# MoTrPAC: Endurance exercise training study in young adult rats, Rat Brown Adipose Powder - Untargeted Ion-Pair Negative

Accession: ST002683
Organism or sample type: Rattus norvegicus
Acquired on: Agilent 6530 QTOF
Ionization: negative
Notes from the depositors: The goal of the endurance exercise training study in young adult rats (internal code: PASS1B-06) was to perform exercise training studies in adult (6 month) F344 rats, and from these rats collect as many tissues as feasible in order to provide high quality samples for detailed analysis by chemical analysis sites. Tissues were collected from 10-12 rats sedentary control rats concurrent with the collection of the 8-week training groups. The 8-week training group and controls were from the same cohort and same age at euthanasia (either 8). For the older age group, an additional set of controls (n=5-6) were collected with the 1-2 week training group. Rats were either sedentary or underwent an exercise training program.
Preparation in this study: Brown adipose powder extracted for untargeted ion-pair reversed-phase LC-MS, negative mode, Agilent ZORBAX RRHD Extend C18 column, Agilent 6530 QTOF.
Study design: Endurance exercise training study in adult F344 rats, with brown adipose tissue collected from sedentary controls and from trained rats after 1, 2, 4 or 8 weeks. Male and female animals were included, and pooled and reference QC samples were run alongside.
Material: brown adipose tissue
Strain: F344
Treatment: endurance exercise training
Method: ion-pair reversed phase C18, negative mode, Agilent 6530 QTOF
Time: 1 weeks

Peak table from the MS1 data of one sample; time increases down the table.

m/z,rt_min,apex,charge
966.639,15.39,3.1e3,-
769.274,15.39,2.8e3,-
547.323,15.39,2.5e3,-
681.326,15.39,2.4e3,-
818.205,15.41,9.6e3,1
979.577,15.41,7.3e3,1
559.376,15.41,6.9e3,-
541.291,15.41,4.5e3,1
1064.554,15.41,3.6e3,1
283.264,15.41,3.5e3,1
645.276,15.41,3.3e3,-
363.222,15.41,3.1e3,-
622.374,15.41,2.6e3,-
1084.619,15.42,9.8e3,1
665.341,15.42,7.1e3,1
903.182,15.42,6.2e3,1
662.366,15.42,5.6e3,1
1169.597,15.42,5.2e3,1
988.160,15.42,4.3e3,1
437.291,15.42,3.6e3,-
506.326,15.42,3.1e3,-
613.288,15.42,2.7e3,-
566.350,15.42,2.5e3,-
1158.115,15.42,2.2e3,-
1104.684,15.44,1.0e4,1
1163.646,15.44,4.8e3,1
435.252,15.44,4.3e3,-
1052.336,15.44,4.2e3,1
1189.661,15.44,4.1e3,1
498.248,15.44,3.5e3,1
529.430,15.44,2.5e3,1
388.252,15.44,2.3e3,-
338.195,15.46,1.2e4,-
335.221,15.46,1.1e4,1
923.247,15.46,9.5e3,1
774.565,15.46,8.4e3,1
1008.224,15.46,7.6e3,1
729.385,15.46,5.3e3,-
1093.202,15.46,4.7e3,1
1178.178,15.46,3.9e3,1
524.309,15.46,3.7e3,-
633.353,15.46,3.5e3,1
748.549,15.46,3.5e3,1
507.442,15.46,3.2e3,-
1073.137,15.46,2.7e3,-
848.580,15.47,9.7e3,1
486.876,15.47,6.7e3,-
395.248,15.47,6.1e3,-
571.853,15.47,5.7e3,-
656.831,15.47,5.6e3,-
401.899,15.47,4.5e3,-
741.810,15.47,4.5e3,-
826.786,15.47,3.8e3,-
821.435,15.47,2.9e3,1
417.224,15.47,2.4e3,-
911.763,15.47,2.3e3,-
996.738,15.47,2.3e3,-
655.472,15.49,7.6e3,1
822.568,15.49,6.8e3,-
511.304,15.49,6.7e3,1
677.454,15.49,5.4e3,1
494.214,15.49,3.2e3,1
509.147,15.49,2.4e3,-
413.291,15.51,1.0e4,-
1120.667,15.51,7.1e3,1
949.542,15.51,5.0e3,1
1179.629,15.51,4.1e3,1
514.243,15.51,2.5e3,-
1094.651,15.52,1.0e4,1
439.274,15.52,5.5e3,1
241.218,15.54,7.6e3,-
766.301,15.54,7.6e3,1
763.325,15.54,5.5e3,1
483.301,15.54,4.7e3,-
411.323,15.54,2.5e3,-
518.287,15.54,2.5e3,-
1058.592,15.56,4.8e3,1
1143.568,15.56,2.7e3,-
743.447,15.56,2.5e3,1
499.280,15.56,2.4e3,-
925.541,15.57,9.5e3,1
521.262,15.57,8.2e3,1
1109.185,15.57,8.1e3,1
606.239,15.57,4.9e3,1
691.217,15.57,3.6e3,1
527.327,15.57,2.7e3,-
824.589,15.57,2.4e3,1
470.214,15.59,7.9e3,1
538.350,15.59,7.8e3,1
467.239,15.59,7.0e3,1
485.145,15.59,5.8e3,1
798.565,15.59,5.5e3,1
782.569,15.59,4.9e3,1
1194.163,15.59,4.9e3,1
776.193,15.59,3.3e3,-
714.432,15.59,3.3e3,1
482.170,15.59,2.5e3,-
626.304,15.59,2.5e3,-
861.170,15.59,2.3e3,-
623.417,15.61,9.9e3,1
737.487,15.61,6.1e3,1
609.350,15.61,5.7e3,1
812.255,15.61,4.3e3,3
358.296,15.61,2.8e3,-
708.396,15.61,2.7e3,-
796.260,15.61,2.7e3,-
558.262,15.61,2.6e3,-
504.308,15.61,2.2e3,-
711.282,15.61,2.2e3,-
631.259,15.62,1.0e4,1
466.295,15.62,8.9e3,1
716.238,15.62,7.8e3,-
801.215,15.62,6.6e3,-
886.192,15.62,5.4e3,1
546.284,15.62,4.1e3,-
594.342,15.62,3.9e3,-
971.170,15.62,3.2e3,-
897.230,15.62,2.6e3,1
520.313,15.62,2.6e3,-
551.272,15.62,2.3e3,-
605.455,15.64,1.1e4,1
475.246,15.64,6.8e3,-
1056.147,15.64,3.1e3,1
560.224,15.64,3.1e3,-
645.201,15.64,2.8e3,-
730.179,15.64,2.3e3,-
547.277,15.66,9.5e3,1
717.234,15.66,7.2e3,1
802.212,15.66,6.1e3,1
826.270,15.66,6.0e3,1
656.314,15.66,5.5e3,1
596.280,15.66,5.1e3,-
494.301,15.66,4.5e3,-
911.245,15.66,4.4e3,1
996.224,15.66,3.8e3,1
741.292,15.66,3.6e3,-
402.298,15.66,3.1e3,-
663.458,15.67,1.1e4,1
241.218,15.67,8.4e3,-
443.239,15.67,8.3e3,1
788.580,15.67,8.2e3,1
449.188,15.67,8.1e3,1
680.298,15.67,5.6e3,-
774.564,15.67,5.1e3,1
384.237,15.67,3.2e3,-
972.167,15.67,3.1e3,1
1081.201,15.67,2.8e3,1
800.576,15.67,2.6e3,-
1166.177,15.67,2.2e3,-
666.431,15.69,9.3e3,1
461.144,15.69,7.8e3,1
883.676,15.69,7.2e3,-
609.527,15.69,5.0e3,1
765.274,15.69,3.1e3,-
601.480,15.69,2.9e3,-
528.217,15.69,2.7e3,-
953.041,15.69,2.5e3,-
531.192,15.69,2.5e3,-
534.165,15.69,2.3e3,-
850.249,15.69,2.3e3,-
316.921,15.71,5.2e3,-
231.944,15.71,4.5e3,-
567.342,15.71,2.5e3,-
868.064,15.71,2.5e3,-
741.809,15.72,1.2e4,-
416.284,15.72,4.8e3,1
626.347,15.72,3.7e3,1
631.471,15.74,6.4e3,1
490.303,15.74,5.4e3,-
543.342,15.76,9.2e3,-
565.288,15.76,6.6e3,1
384.312,15.76,5.2e3,-
650.265,15.76,4.6e3,1
540.367,15.76,4.1e3,1
735.241,15.76,4.1e3,-
681.486,15.76,3.7e3,1
387.287,15.76,3.5e3,-
820.219,15.76,3.4e3,-
450.300,15.76,2.3e3,-
990.176,15.76,2.2e3,-
385.315,15.76,2.2e3,-
852.613,15.77,1.1e4,1
544.284,15.77,4.0e3,-
706.312,15.77,3.0e3,-
496.230,15.77,3.0e3,-
1095.217,15.79,1.1e4,1
1108.716,15.79,8.2e3,1
667.356,15.79,5.9e3,1
1193.693,15.79,5.6e3,1
664.383,15.79,5.1e3,1
805.440,15.79,3.8e3,1
1180.195,15.81,8.5e3,1
465.302,15.81,2.4e3,-
390.312,15.81,2.3e3,-
472.243,15.82,3.1e3,-
974.384,15.84,5.0e3,1
613.337,15.84,3.3e3,-
1059.363,15.84,2.8e3,1
548.344,15.84,2.5e3,-
486.876,15.86,1.2e4,-
401.899,15.86,1.1e4,-
389.302,15.86,1.1e4,-
826.786,15.87,1.1e4,-
911.764,15.87,1.0e4,1
996.742,15.87,9.3e3,-
1081.719,15.87,8.8e3,1
1166.697,15.87,6.6e3,1
610.373,15.87,5.6e3,-
611.373,15.87,3.8e3,1
569.359,15.87,3.6e3,-
596.356,15.87,2.9e3,-
651.079,15.87,2.7e3,-
1122.997,15.87,2.6e3,-
62.987,15.87,2.4e3,-
481.124,15.87,2.2e3,-
704.422,15.89,3.0e3,1
1038.019,15.89,2.9e3,-
755.446,15.89,2.9e3,1
566.102,15.89,2.6e3,-
641.428,15.89,2.3e3,1
715.415,15.90,6.2e3,1
250.145,15.90,3.4e3,-
403.286,15.90,3.2e3,-
450.301,15.90,2.9e3,-
491.318,15.90,2.2e3,-
744.288,15.92,9.6e3,1
387.252,15.92,8.9e3,1
390.227,15.92,8.5e3,1
829.266,15.92,7.0e3,1
914.243,15.92,6.9e3,-
999.220,15.92,5.7e3,1
1054.349,15.92,5.4e3,1
1084.196,15.92,4.4e3,-
489.355,15.92,3.9e3,1
1169.176,15.92,3.2e3,-
821.449,15.92,2.6e3,1
905.198,15.94,1.0e4,1
990.175,15.94,7.7e3,-
970.671,15.94,6.5e3,1
1075.151,15.94,6.1e3,1
486.380,15.94,5.4e3,1
1153.563,15.94,2.7e3,-
472.234,15.94,2.2e3,-
1173.629,15.95,8.2e3,1
983.608,15.95,6.7e3,1
1068.586,15.95,3.7e3,-
562.356,15.97,1.1e4,1
828.613,15.97,7.8e3,1
543.306,15.97,6.9e3,-
1075.713,15.97,5.2e3,1
647.291,15.97,3.9e3,1
644.318,15.97,3.8e3,1
415.307,15.99,1.2e4,1
835.549,15.99,5.5e3,1
500.264,15.99,4.7e3,1
499.364,15.99,3.5e3,1
568.362,16.00,1.2e4,1
1190.720,16.00,8.8e3,1
437.268,16.00,6.7e3,1
1187.746,16.00,5.6e3,1
558.332,16.00,5.5e3,1
749.358,16.00,5.1e3,1
143.992,16.00,4.3e3,-
746.384,16.00,3.9e3,1
848.547,16.00,2.8e3,-
610.407,16.00,2.8e3,-
752.333,16.02,4.3e3,-
834.532,16.02,3.8e3,-
655.442,16.02,3.5e3,-
718.436,16.02,3.0e3,1
878.627,16.02,2.7e3,1
620.327,16.02,2.2e3,-
506.326,16.05,6.7e3,1
615.459,16.07,1.1e4,1
1056.817,16.07,5.3e3,1
425.188,16.07,4.5e3,-
422.214,16.09,1.2e4,1
419.241,16.09,9.9e3,1
618.434,16.09,5.2e3,1
811.678,16.09,4.4e3,1
945.577,16.09,3.5e3,1
504.217,16.09,3.0e3,-
948.552,16.09,2.8e3,1
507.191,16.09,2.3e3,-
611.368,16.10,8.0e3,1
437.145,16.10,7.3e3,1
494.297,16.10,3.5e3,-
434.171,16.10,2.2e3,-
608.393,16.12,4.5e3,1
549.343,16.12,2.2e3,1
1051.518,16.14,2.9e3,1
1180.194,16.15,1.1e4,-
559.470,16.15,4.8e3,1
537.488,16.17,6.8e3,1
413.267,16.19,1.1e4,1
732.452,16.19,1.1e4,1
854.626,16.19,8.7e3,1
889.589,16.19,4.3e3,1
494.322,16.19,3.4e3,-
1012.245,16.19,2.3e3,-
670.463,16.20,1.1e4,1
445.255,16.20,9.9e3,1
451.204,16.20,6.7e3,1
611.543,16.20,4.5e3,1
685.518,16.20,4.4e3,-
886.611,16.20,4.0e3,1
1181.197,16.20,3.8e3,1
533.206,16.20,3.2e3,-
613.524,16.20,3.2e3,-
717.505,16.20,2.8e3,-
530.232,16.20,2.7e3,-
940.742,16.20,2.4e3,-
667.489,16.22,9.2e3,1
463.160,16.22,8.5e3,1
889.723,16.22,5.2e3,1
771.480,16.25,2.5e3,1
549.293,16.29,7.5e3,1
634.271,16.30,6.1e3,1
719.247,16.30,6.0e3,1
578.351,16.30,5.3e3,1
804.225,16.30,4.5e3,1
889.202,16.30,3.5e3,-
974.180,16.30,3.5e3,1
1059.157,16.30,2.5e3,-
373.296,16.34,6.3e3,1
569.357,16.35,5.5e3,-
418.299,16.35,2.9e3,-
130.945,16.37,4.6e3,-
492.319,16.39,3.2e3,1
604.364,16.40,4.7e3,-
708.327,16.40,4.7e3,1
704.457,16.40,2.7e3,1
793.303,16.40,2.4e3,-
445.368,16.42,8.1e3,1
444.316,16.42,4.2e3,1
769.322,16.42,2.7e3,-
596.393,16.44,8.7e3,1
684.345,16.44,4.3e3,-
443.248,16.44,3.1e3,-
854.300,16.44,3.0e3,1
939.277,16.44,2.6e3,1
389.309,16.45,9.1e3,-
389.267,16.45,6.9e3,1
392.242,16.45,6.6e3,1
386.327,16.45,4.9e3,-
1024.254,16.45,2.4e3,-
467.288,16.47,3.3e3,-
399.321,16.47,2.9e3,1
494.328,16.47,2.6e3,-
1166.696,16.49,9.1e3,-
861.502,16.50,2.5e3,1
357.280,16.52,5.6e3,1
354.227,16.52,4.1e3,-
351.252,16.52,4.0e3,-
445.368,16.57,5.1e3,1
980.434,16.57,4.6e3,1
716.460,16.59,3.3e3,1
852.544,16.59,3.1e3,1
848.559,16.59,2.6e3,-
772.513,16.59,2.5e3,1
493.328,16.59,2.5e3,-
1062.020,16.59,2.3e3,-
748.485,16.60,4.8e3,1
459.328,16.60,4.0e3,1
685.489,16.60,2.2e3,1
763.581,16.62,5.7e3,-
571.373,16.62,3.3e3,1
295.264,16.65,1.2e4,1
572.313,16.65,3.4e3,1
481.303,16.67,2.3e3,-
417.323,16.74,1.2e4,1
843.579,16.75,3.0e3,-
415.324,16.79,3.0e3,1
333.280,16.82,1.0e4,1
721.314,16.82,5.3e3,1
848.547,16.82,2.7e3,-
636.337,16.84,9.9e3,1
806.291,16.84,5.5e3,1
891.269,16.84,3.7e3,1
976.246,16.84,3.2e3,1
368.242,16.84,3.1e3,-
590.391,16.84,3.1e3,-
1146.201,16.84,2.9e3,-
580.382,16.85,4.8e3,1
369.301,16.89,2.4e3,-
613.384,16.92,7.5e3,-
484.277,16.92,3.9e3,1
640.371,16.94,8.8e3,1
847.519,16.94,7.2e3,1
577.374,16.94,5.9e3,1
847.566,16.94,4.5e3,-
610.410,16.94,2.7e3,1
606.398,16.94,2.3e3,-
760.486,17.02,3.2e3,1
697.489,17.02,2.3e3,-
453.220,17.04,7.6e3,1
359.296,17.04,5.7e3,1
463.290,17.04,4.5e3,-
447.271,17.05,1.1e4,1
465.176,17.05,8.9e3,1
